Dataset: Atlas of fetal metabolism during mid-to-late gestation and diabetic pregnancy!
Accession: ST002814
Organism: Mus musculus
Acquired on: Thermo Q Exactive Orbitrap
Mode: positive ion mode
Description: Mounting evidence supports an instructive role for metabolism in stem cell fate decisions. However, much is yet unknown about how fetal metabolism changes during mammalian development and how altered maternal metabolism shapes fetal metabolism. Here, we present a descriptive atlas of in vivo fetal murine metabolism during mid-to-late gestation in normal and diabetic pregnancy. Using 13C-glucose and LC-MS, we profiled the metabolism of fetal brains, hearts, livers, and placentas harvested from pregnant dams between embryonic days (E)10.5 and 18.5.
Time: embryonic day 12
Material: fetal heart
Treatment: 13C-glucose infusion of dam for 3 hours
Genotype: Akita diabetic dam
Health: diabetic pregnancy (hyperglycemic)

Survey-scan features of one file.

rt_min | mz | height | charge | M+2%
7.83 | 321.2202 | 1.1e5 | - | -
7.83 | 474.1493 | 8.2e4 | - | -
7.83 | 305.1002 | 7.2e4 | - | -
7.83 | 499.1411 | 7.2e4 | - | -
7.83 | 264.0533 | 3.8e4 | - | -
7.88 | 477.1595 | 2.2e5 | - | -
7.88 | 148.1081 | 1.8e5 | - | -
7.88 | 493.1207 | 1.6e5 | 1 | -
7.88 | 148.0551 | 1.4e5 | - | -
7.88 | 148.0655 | 1.3e5 | - | -
7.88 | 326.2368 | 1.2e5 | - | -
7.88 | 148.0138 | 8.6e4 | - | -
7.88 | 799.2384 | 8.6e4 | - | -
7.88 | 438.1359 | 8.3e4 | - | -
7.88 | 150.0465 | 7.9e4 | - | -
7.88 | 149.0430 | 7.7e4 | - | -
7.88 | 109.0600 | 6.3e4 | - | -
7.88 | 150.1153 | 6.0e4 | - | -
7.88 | 322.2233 | 5.7e4 | - | -
7.88 | 284.2936 | 5.5e4 | - | -
7.88 | 204.0774 | 5.3e4 | - | -
7.88 | 149.1117 | 4.8e4 | - | -
7.88 | 422.2034 | 4.4e4 | - | -
7.88 | 150.0174 | 3.4e4 | - | -
7.88 | 150.0749 | 3.3e4 | - | -
7.88 | 151.0636 | 3.0e4 | - | -
7.93 | 202.0700 | 2.2e5 | - | -
7.93 | 339.1067 | 1.2e5 | - | -
7.93 | 86.0960 | 1.0e5 | - | -
7.93 | 421.1102 | 9.8e4 | - | -
7.93 | 103.0584 | 7.9e4 | - | -
7.93 | 197.1751 | 7.3e4 | - | -
7.93 | 654.2039 | 6.9e4 | - | -
7.93 | 281.2659 | 6.0e4 | - | -
7.93 | 71.0727 | 5.9e4 | - | -
7.93 | 91.7836 | 5.9e4 | - | -
7.93 | 175.0709 | 5.4e4 | - | -
7.93 | 85.0480 | 5.3e4 | - | -
7.93 | 104.0618 | 5.0e4 | - | -
7.93 | 242.1254 | 4.9e4 | - | -
7.93 | 156.0413 | 4.5e4 | - | -
7.93 | 160.0964 | 4.4e4 | - | -
7.93 | 104.1062 | 3.9e4 | - | -
7.93 | 117.0739 | 3.5e4 | - | -
7.98 | 148.0809 | 2.1e5 | - | -
7.98 | 192.1588 | 2.0e5 | - | -
7.98 | 148.0662 | 1.9e5 | - | -
7.98 | 550.2033 | 1.2e5 | - | -
7.98 | 204.1225 | 1.2e5 | - | -
7.98 | 339.1415 | 1.1e5 | - | -
7.98 | 203.1135 | 1.0e5 | - | -
7.98 | 578.2245 | 9.8e4 | - | -
7.98 | 203.0733 | 6.8e4 | - | -
7.98 | 80.9731 | 6.7e4 | - | -
7.98 | 377.1488 | 6.0e4 | - | -
7.98 | 148.0353 | 5.8e4 | - | -
7.98 | 148.0484 | 4.0e4 | - | -
8.03 | 353.1069 | 2.2e5 | 1 | -
8.03 | 297.5873 | 1.5e5 | - | -
8.03 | 325.1186 | 1.0e5 | - | -
8.03 | 513.1371 | 5.9e4 | - | -
8.03 | 90.0916 | 4.7e4 | - | -
8.03 | 97.9915 | 4.0e4 | - | -
8.09 | 359.1673 | 1.1e5 | - | -
8.09 | 318.0468 | 5.8e4 | - | -
8.09 | 582.2085 | 5.7e4 | - | -
8.09 | 417.1413 | 5.2e4 | - | -
8.09 | 164.0912 | 5.0e4 | - | -
8.09 | 134.1172 | 3.6e4 | - | -
8.09 | 117.0658 | 3.2e4 | - | -
8.14 | 222.0284 | 1.7e5 | - | -
8.14 | 428.1773 | 1.5e5 | 1 | 19
8.14 | 381.1018 | 1.3e5 | - | -
8.14 | 351.1086 | 1.2e5 | - | -
8.14 | 246.0786 | 8.6e4 | - | -
8.14 | 336.1390 | 8.5e4 | - | -
8.14 | 134.0027 | 6.1e4 | - | -
8.14 | 170.0413 | 5.6e4 | - | -
8.14 | 134.0487 | 5.2e4 | - | -
8.14 | 404.1597 | 3.7e4 | - | -
8.14 | 284.0316 | 3.4e4 | - | -
8.19 | 88.0396 | 1.8e5 | - | -
8.19 | 116.0342 | 1.6e5 | - | -
8.19 | 212.0832 | 1.3e5 | - | -
8.19 | 339.0917 | 1.3e5 | - | -
8.19 | 144.0651 | 7.0e4 | - | -
8.19 | 340.0952 | 6.3e4 | - | -
8.19 | 117.0376 | 6.1e4 | - | -
8.19 | 402.1535 | 6.0e4 | - | -
8.19 | 165.1384 | 5.6e4 | - | -
8.19 | 132.1016 | 5.5e4 | - | -
8.19 | 263.0487 | 5.1e4 | - | -
8.19 | 284.2939 | 5.0e4 | - | -
8.19 | 102.1279 | 4.4e4 | - | -
8.19 | 190.0254 | 4.2e4 | - | -
8.19 | 298.0958 | 3.8e4 | - | -
8.19 | 404.2054 | 3.7e4 | - | -
8.19 | 330.1687 | 3.4e4 | - | -
8.19 | 169.1330 | 3.3e4 | - | -
8.19 | 340.0271 | 3.3e4 | - | -
